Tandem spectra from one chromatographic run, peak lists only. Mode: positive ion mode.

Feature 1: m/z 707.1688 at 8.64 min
strong (>30%): 707.1696
medium (5-30%): 167.0520 299.0623 355.0695 359.0324 361.0265
weak (<5%): 109.0608 149.0468 168.0601 181.9458 223.0653 225.0526 226.0344 228.0408 284.8015 285.0035 287.0104 297.0844 300.0571 301.0517 303.0040 303.0270 305.0218 356.0363 356.0760 357.0562 358.0663 360.0189 371.1029 373.0749 375.0772 380.2502 431.0723 469.3701 496.2678 567.7336

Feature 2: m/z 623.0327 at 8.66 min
strong (>30%): 477.9919 540.0119 558.0237 623.0387
medium (5-30%): 289.9439 290.9276 291.9378 329.9601 331.9571 333.9516 351.9603 353.9564 393.9706 395.9685 413.9804 415.9756 455.9901 457.9904 475.9955 478.9912 541.0172
weak (<5%): 125.9913 204.9773 247.9359 248.9844 269.9374 274.9380 287.9478 292.9226 311.9484 349.9679 373.9659 394.9749 411.9810 559.0319

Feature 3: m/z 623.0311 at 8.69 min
strong (>30%): 477.9881 540.0053 558.0173 623.0334
medium (5-30%): 289.9434 290.9318 291.9369 309.9489 331.9522 351.9585 352.9463 353.9541 373.9658 393.9701 413.9767 415.9710 455.9876 457.9837 475.9919 541.0067
weak (<5%): 125.9917 204.9723 267.9405 287.9449 290.0063 311.9477 329.9567 333.9481 349.9619 391.9754 395.9619 411.9822 416.9591 456.9907 478.9822 494.0049

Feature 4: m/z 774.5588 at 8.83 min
strong (>30%): 774.5491
medium (5-30%): 104.1046 771.5085
weak (<5%): 95.0863 107.9631 115.0636 121.1044 123.1189 132.0952 132.9859 133.1096 171.0863 185.0931 223.1247 246.1152 284.7481 288.0828 291.0398 311.1095 317.1484 335.2558 346.2575 437.1852 476.3154 498.4009 509.3470 578.3055 594.4902 700.3312 772.4872

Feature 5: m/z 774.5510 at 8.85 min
strong (>30%): 774.5562
medium (5-30%): 104.1074 297.1308 311.2572 612.5176
weak (<5%): 105.1073 108.0406 133.1031 135.1154 140.0768 157.0535 163.1459 178.0253 184.0775 191.9001 201.0376 205.0370 263.1300 267.1212 285.1942 288.3304 296.1069 296.2544 299.2484 301.1306 305.2094 306.2369 335.1432 346.2729 364.2552 421.2571 471.2854 615.5030 647.4682 771.5253 772.5556

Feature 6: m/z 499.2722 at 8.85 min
strong (>30%): 497.3958 499.2717
medium (5-30%): 229.0883 335.1544
weak (<5%): 136.0497 137.0555 179.1030 211.0742 243.9854 265.1375 286.8033 298.2360 351.1873 367.1223

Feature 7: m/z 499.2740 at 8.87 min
strong (>30%): 497.3948
medium (5-30%): 499.2715

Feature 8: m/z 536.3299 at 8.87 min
strong (>30%): 253.0427 282.2764 309.1029 310.1050 365.1657
medium (5-30%): 147.1140 254.0476 281.2944 283.2860 327.1144 363.1785 363.7853 366.1710 408.7827 421.2290 497.2757 499.2792
weak (<5%): 109.0954 148.1207 152.1227 167.1430 189.1533 191.8996 205.1901 225.0403 227.0287 247.1727 271.0505 272.0569 274.7950 309.1620 328.0998 366.0942 371.2312 398.1801 426.7982

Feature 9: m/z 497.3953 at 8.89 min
strong (>30%): 497.3971
medium (5-30%): 108.0993 253.0583 284.8096 305.0260 332.0985 336.8205 350.1480
weak (<5%): 175.1518 380.2955

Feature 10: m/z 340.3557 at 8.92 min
strong (>30%): 340.3542
medium (5-30%): 95.0881 102.0952 109.0638 112.1232 115.0735 116.1047 122.0507 125.1293 132.1040 135.1157 149.1337 153.1346 160.0860 165.0536 172.1660 175.0117 183.0865 184.1720 184.8915 199.2066 242.2483 256.2505 263.2282 270.2723 279.2660 282.2850 303.3025 338.3462

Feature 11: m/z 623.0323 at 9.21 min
strong (>30%): 477.9884 540.0056 558.0162 623.0312
medium (5-30%): 204.9744 289.9425 291.9385 309.9499 311.9441 329.9613 331.9524 351.9594 353.9545 373.9641 393.9691 413.9763 415.9724 455.9875 457.9799 475.9923 478.9895 541.0082
weak (<5%): 248.9779 267.9408 269.9333 287.9474 292.9222 336.9474 391.9735 395.9627 411.9801 416.9615 456.9920 559.0170 602.0247

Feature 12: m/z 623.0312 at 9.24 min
strong (>30%): 475.9918 477.9876 540.0046 558.0143 623.0308
medium (5-30%): 247.9325 248.9798 267.9404 269.9363 287.9455 289.9485 290.9283 331.9547 333.9505 349.9600 351.9617 352.9500 391.9701 393.9670 395.9641 413.9750 415.9725 455.9826 457.9773 541.0073
weak (<5%): 204.9758 288.9261 291.9381 373.9590 416.9548 478.9778 494.0073

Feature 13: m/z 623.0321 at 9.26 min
strong (>30%): 477.9894 540.0034 558.0177 623.0308
medium (5-30%): 125.9934 289.9411 331.9513 333.9496 351.9558 353.9542 393.9700 413.9792 415.9731 455.9878 475.9947 478.9839 541.0089
weak (<5%): 226.9729 247.9286 269.9375 274.9401 290.9271 329.9565 371.9720 373.9680 395.9638 416.9650 457.9869

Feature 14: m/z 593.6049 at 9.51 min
strong (>30%): 310.3084 311.3204
medium (5-30%): 265.0468 309.3290 310.2405 325.2125 327.3360 531.9514
weak (<5%): 178.1662 190.9008 237.1425 278.1050 283.2830 328.3349 438.1688 455.1152 575.6037

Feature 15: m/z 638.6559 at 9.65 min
strong (>30%): 310.3089 327.3350
medium (5-30%): 124.9442 132.9899 164.9261 177.1600 237.1108 262.8185 309.3214 311.3121 328.3427 351.2798 359.0033 423.0629 583.5184

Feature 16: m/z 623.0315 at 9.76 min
strong (>30%): 477.9886 540.0081 623.0331
medium (5-30%): 245.9382 287.9466 288.9903 289.9435 290.9270 311.9474 331.9518 333.9469 351.9618 353.9571 393.9688 413.9755 415.9698 455.9859 456.9875 457.9790 475.9919 478.9876 541.0047 558.0190 559.0278
weak (<5%): 204.9602 206.9737 208.9654 247.9376 291.9344 309.9461 329.9582 352.9462 373.9661 391.9751 412.0000 557.9468

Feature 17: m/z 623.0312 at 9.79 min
strong (>30%): 455.9893 477.9896 540.0044 558.0184 623.0316
medium (5-30%): 125.9870 206.9740 269.9383 274.9325 287.9437 291.9296 311.9434 331.9538 333.9558 351.9601 352.9288 353.9561 391.9805 393.9647 395.9698 396.9468 413.9697 414.9683 415.9718 457.9810 475.9948 478.9801 494.0031 539.9399 541.0154
weak (<5%): 227.9626 245.9359 248.9923 329.9532 455.9318 620.4547

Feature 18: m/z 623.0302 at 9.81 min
strong (>30%): 393.9684 455.9842 475.9966 477.9948 540.0074 558.0246 623.0338
medium (5-30%): 125.9910 168.0004 185.9474 204.9746 241.9442 245.9371 248.9818 269.9330 289.9428 292.9301 309.9457 329.9522 331.9492 333.9439 349.9751 351.9596 352.9426 353.9457 354.9384 371.9746 394.9845 411.9735 413.9763 415.9753 455.9355 457.9815 476.9840 493.9999 541.0032

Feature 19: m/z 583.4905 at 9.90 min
strong (>30%): 583.4879
medium (5-30%): 109.0577 139.0726 161.0900 177.0421 184.8896 190.9037 192.1503 219.0035 227.0942 240.0895 250.1052 265.1303 282.2507 282.2788 295.1542 300.0926 308.0676 326.9929 395.1762 452.2063 538.5423

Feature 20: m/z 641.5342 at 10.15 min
strong (>30%): 641.5272
medium (5-30%): 108.0084 120.9915 125.0205 125.0827 135.1019 158.1022 183.0826 191.0634 198.8848 237.0291 251.1253 301.1335 309.3337 310.3063 312.0935 330.9482 333.1656 339.1268 415.0212 439.1238 573.4816

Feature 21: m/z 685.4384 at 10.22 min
strong (>30%): 685.4430
medium (5-30%): 135.1173 209.0828
weak (<5%): 123.0412 166.0727 175.0286 180.8735 193.0773 219.0256 231.1026 242.9360 315.9054 397.1383 397.1863 399.0687 411.1972 416.9025 427.2488 435.1788 437.2430 513.1329 559.0045 622.2396 683.5436

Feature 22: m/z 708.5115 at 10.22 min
strong (>30%): 495.2639 496.2597 551.3209 552.3290 607.3875 608.3911 663.4523 664.4683
medium (5-30%): 197.9810 209.0270 233.1254 322.9901 367.1667 373.2117 383.1147 384.1447 439.1985 440.2106 496.1859 497.2663 501.1312 551.2584 553.3419 609.4013 663.3610 665.4528 687.6541
weak (<5%): 137.0598 192.9189 212.9188 216.9235 226.8860 320.2488 397.2001 467.2145 705.5812

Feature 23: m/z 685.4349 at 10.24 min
strong (>30%): 685.4361
weak (<5%): 685.2800

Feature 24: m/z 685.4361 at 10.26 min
strong (>30%): 685.4346
weak (<5%): 685.2444

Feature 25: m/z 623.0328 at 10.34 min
strong (>30%): 540.0070 623.0321
medium (5-30%): 123.0453 140.0120 148.9785 175.0378 225.2426 228.0022 268.9190 270.0015 283.1111 285.9480 289.9323 290.9549 291.9379 312.2730 329.9573 331.9521 333.9507 336.9525 340.3534 349.9681 351.9589 393.9721 413.9773 415.9803 435.9974 455.9816 457.9813 475.9918 477.9823 485.0608 541.0022 541.0307 558.0159 621.4284

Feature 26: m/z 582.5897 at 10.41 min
strong (>30%): 282.2772 299.3059
medium (5-30%): 281.2907 282.2361 283.2845 300.3051
weak (<5%): 537.5431 538.5430

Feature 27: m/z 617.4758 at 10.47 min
strong (>30%): 559.5204 560.5203
medium (5-30%): 115.9646 184.8898 191.0280 210.8623 281.1034 312.8343 392.1700 615.5679
weak (<5%): 129.0925 147.0923 175.0329 190.1303 190.9033 206.8880 247.0501 298.9936 319.2525 337.1138

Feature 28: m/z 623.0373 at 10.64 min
strong (>30%): 175.0354 205.0238 287.9486 289.9481 331.9506 413.9793 455.9839 477.9913 540.0088 558.0067 623.0284
medium (5-30%): 132.9840 135.0068 148.9361 158.9642 169.0877 191.9452 195.1068 216.9174 226.9550 227.0290 228.9416 243.9410 245.9358 286.0766 289.0235 292.9142 299.9319 325.1761 329.9579 351.9509 361.1218 415.9699 433.9860 457.9748 554.2297

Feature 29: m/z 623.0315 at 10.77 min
strong (>30%): 477.9926 539.9989 540.9908
medium (5-30%): 109.1014 158.0004 162.0519 163.1100 170.0442 175.0324 177.0523 178.0344 182.0928 188.0270 217.0572 226.9508 247.0973 269.9368 289.9301 307.1540 308.1505 331.9485 335.0256 337.1556 351.9572 352.9385 393.9640 400.2198 413.9751 415.9648 456.0127 475.9902 558.0182 559.5378 619.4105 620.8553 621.4168

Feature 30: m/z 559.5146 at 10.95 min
strong (>30%): 559.5203
medium (5-30%): 107.9551 117.9875 123.0805 181.0882 210.0037 219.0535 225.0809 226.9300 226.9558 257.2713 268.0956 298.8431 337.0663 339.1442 344.0753 357.1918 358.9729 424.2197 433.1743 501.2549 557.4308

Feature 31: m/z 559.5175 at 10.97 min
strong (>30%): 559.5168
medium (5-30%): 135.0021 158.9600 176.0638 184.8886 217.8851 226.9494 323.1572
weak (<5%): 174.0079 274.1089 333.1230 353.2731

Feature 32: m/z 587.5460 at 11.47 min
strong (>30%): 587.5492
weak (<5%): 158.9644 178.0246 222.1022 255.0448 326.1523

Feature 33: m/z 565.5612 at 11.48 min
strong (>30%): 282.2784 310.3088
medium (5-30%): 132.9815 158.9654 195.0534 226.9488 281.2925 283.2801 299.3070 309.3244 311.3094 327.3351 328.3289
weak (<5%): 138.0458 156.9806 162.9762 181.0610 185.8823 208.9895 222.9695 237.1118 284.2728 305.1405 329.0733 329.2057 341.0177 519.2081 565.5642

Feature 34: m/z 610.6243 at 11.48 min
strong (>30%): 282.2783 299.3049 310.3102
medium (5-30%): 154.9226 158.9626 195.1144 222.9736 236.9281 281.2987 283.2859 295.9667 300.3115 301.1277 309.3206 311.2968 311.3215 327.2945 327.3348 369.0913 565.5754
weak (<5%): 176.0645 272.0296 280.8180 324.1606 343.2751 566.5573

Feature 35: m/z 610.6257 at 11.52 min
strong (>30%): 282.2784 299.3070 310.3134 327.3364
medium (5-30%): 281.2933 282.2419 283.2816 300.3107 309.3257 311.3132 565.5746
weak (<5%): 213.0081 281.2564 312.3062 328.3450 336.9968 566.5585 566.5822 608.3414

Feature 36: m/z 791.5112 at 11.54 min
strong (>30%): 226.9491 587.5431 588.5483
medium (5-30%): 132.9893 158.9666 160.9753 161.0119 175.0338 176.0587 225.0105 231.0334 262.8776 279.1291 298.0240 299.1883 301.1987 310.7824 317.2037 329.1055 351.2167 441.2153 487.4111 518.4139 559.0215 588.4644 588.5118 589.5432 788.8112
weak (<5%): 343.2212 721.4773 723.0406

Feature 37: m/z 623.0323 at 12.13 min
strong (>30%): 413.9778 415.9712 455.9875 477.9857 540.0046 558.0120 623.0287
medium (5-30%): 168.0064 184.8872 207.9882 245.9375 247.9332 250.9034 252.8867 284.8186 287.9431 289.9479 290.0187 290.9261 291.9382 292.9178 309.9393 311.9408 331.9520 333.9531 351.9565 354.9328 391.9696 393.9734 394.9604 413.9373 456.9910 457.9807 475.9866 476.9924 541.0021

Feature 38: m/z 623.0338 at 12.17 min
strong (>30%): 393.9630 455.9885 475.9912 477.9812 540.0013 558.0192 623.0312
medium (5-30%): 184.8864 226.9463 248.9772 269.9332 270.0025 287.9474 289.9357 291.9369 292.9222 311.9419 329.9547 331.9493 349.9578 351.9564 352.9447 353.9464 373.9513 391.9714 411.9826 413.9720 414.9746 415.9703 418.9757 457.9990 478.9884 519.9917 539.9091 541.0093 559.0099

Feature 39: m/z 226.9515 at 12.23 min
strong (>30%): 184.2031
medium (5-30%): 100.1109 107.0587 120.0357 136.0876 148.0904 149.1289 185.2077 186.1129 188.0945 189.1131
weak (<5%): 161.9424 172.0849

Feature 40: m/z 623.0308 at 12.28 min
strong (>30%): 477.9910 540.0044 558.0173 623.0315
medium (5-30%): 269.9359 287.9489 289.9427 290.9294 311.9431 331.9564 349.9557 351.9602 352.9515 353.9545 371.9681 373.9580 393.9692 395.9507 413.9734 415.9761 435.9708 455.9856 457.9818 475.9908 541.0132
weak (<5%): 125.9900 204.9757 226.9509 247.9325 290.0079 292.9219 310.9939 329.9510 391.9766 495.9933 559.0212

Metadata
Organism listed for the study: Coral
MS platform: Q Exactive
Data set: Coral Organelles
